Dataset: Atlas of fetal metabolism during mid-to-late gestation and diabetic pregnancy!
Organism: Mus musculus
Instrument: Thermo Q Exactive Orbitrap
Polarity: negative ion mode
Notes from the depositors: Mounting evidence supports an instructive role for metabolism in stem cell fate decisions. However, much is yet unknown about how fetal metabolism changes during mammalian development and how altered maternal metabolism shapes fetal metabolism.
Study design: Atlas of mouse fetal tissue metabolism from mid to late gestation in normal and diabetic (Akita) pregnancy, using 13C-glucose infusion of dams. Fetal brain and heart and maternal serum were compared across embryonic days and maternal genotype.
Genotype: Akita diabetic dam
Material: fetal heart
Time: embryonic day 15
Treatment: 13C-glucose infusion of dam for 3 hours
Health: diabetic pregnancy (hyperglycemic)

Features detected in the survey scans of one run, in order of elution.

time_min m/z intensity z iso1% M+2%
10.16 134.9240 2.0e4 - - -
10.16 307.9945 2.0e4 - - -
10.16 230.9853 1.8e4 - - -
10.16 294.9048 1.8e4 - - -
10.16 330.0383 1.7e4 - - -
10.16 356.8603 1.6e4 - - -
10.16 240.8890 1.6e4 - - -
10.16 272.8827 1.4e4 - - -
10.16 214.9385 1.3e4 - - -
10.16 222.9990 1.3e4 - - -
10.16 161.9261 1.1e4 - - -
10.16 166.0761 1.1e4 - - -
10.23 271.0566 1.9e5 - - -
10.23 172.9567 7.8e4 - - -
10.23 168.9799 4.2e4 - - -
10.23 182.0084 3.9e4 - - -
10.23 311.0488 3.2e4 - - -
10.23 174.9166 2.3e4 - - -
10.23 176.9408 2.2e4 - - -
10.23 144.0288 2.0e4 - - -
10.23 206.9488 1.8e4 - - -
10.23 259.0127 1.8e4 - - -
10.23 294.8670 1.7e4 - - -
10.23 278.9200 1.6e4 - - -
10.23 236.9207 1.6e4 - - -
10.23 356.8970 1.5e4 - - -
10.23 309.0602 1.2e4 - - -
10.28 535.0827 1.7e5 2 40 -
10.28 338.0654 1.6e5 - - -
10.28 340.9296 3.1e4 - - -
10.28 744.0817 2.6e4 - - -
10.28 356.3863 2.3e4 - - -
10.28 139.0386 1.9e4 - - -
10.28 88.0026 1.1e4 - - -
10.28 172.0967 1.1e4 - - -
10.34 236.0226 1.5e5 - - -
10.34 262.9527 1.3e5 - - -
10.34 313.0032 1.1e5 - - -
10.34 156.0036 5.6e4 - - -
10.34 390.9804 4.1e4 - - -
10.34 70.3478 2.4e4 - - -
10.34 677.0895 2.0e4 - - -
10.34 775.0631 1.4e4 - - -
10.34 201.0394 1.4e4 - - -
10.34 179.0185 1.3e4 - - -
10.40 353.0036 1.3e5 - - -
10.40 655.1076 1.2e5 1 30 -
10.40 182.9909 8.9e4 - - -
10.40 88.9952 5.3e4 - - -
10.40 671.0757 4.0e4 - - -
10.40 205.0342 3.9e4 - - -
10.40 569.5506 3.4e4 - - -
10.40 175.9973 2.9e4 - - -
10.40 254.9810 2.7e4 - - -
10.40 807.0954 2.6e4 - - -
10.40 851.0564 2.4e4 - - -
10.40 184.9513 2.3e4 - - -
10.40 318.0933 2.3e4 - - -
10.40 769.0490 2.3e4 - - -
10.40 237.0908 2.0e4 - - -
10.40 274.9804 1.7e4 - - -
10.40 112.0138 1.6e4 - - -
10.40 465.9808 1.6e4 - - -
10.40 100.9867 1.3e4 - - -
10.40 185.1172 1.1e4 - - -
10.40 114.0182 1.0e4 - - -
10.40 122.0233 1.0e4 - - -
10.40 235.1204 9.9e3 - - -
10.45 320.0613 1.9e5 1 24 12
10.45 306.0662 1.4e5 2 29 -
10.45 649.0927 1.2e5 1 33 22
10.45 588.0732 9.9e4 1 19 -
10.45 917.2183 7.6e4 1 55 -
10.45 182.9553 7.2e4 - - -
10.45 304.5523 6.9e4 - - -
10.45 667.0629 6.6e4 1 66 51
10.45 753.0813 6.2e4 1 26 -
10.45 630.1165 6.0e4 - - -
10.45 822.2310 6.0e4 1 34 20
10.45 208.9457 5.5e4 - - -
10.45 966.2053 4.9e4 2 82 -
10.45 747.0678 4.7e4 - - -
10.45 928.2094 4.3e4 2 97 -
10.45 70.3483 4.0e4 - - -
10.45 641.1074 3.7e4 2 44 -
10.45 132.9936 3.7e4 - - -
10.45 739.0837 3.6e4 - - -
10.45 690.0947 3.1e4 - - -
10.45 269.9421 2.7e4 - - -
10.45 679.1044 2.6e4 - - -
10.45 152.7870 2.5e4 - - -
10.45 623.1245 2.1e4 - - -
10.45 652.0987 2.0e4 - - -
10.45 751.0748 1.9e4 - - -
10.45 128.9666 1.9e4 - - -
10.45 920.2041 1.9e4 - - -
10.45 632.0922 1.8e4 - - -
10.45 693.1006 1.6e4 - - -
10.45 211.9709 1.3e4 - - -
10.45 304.0602 1.3e4 - - -
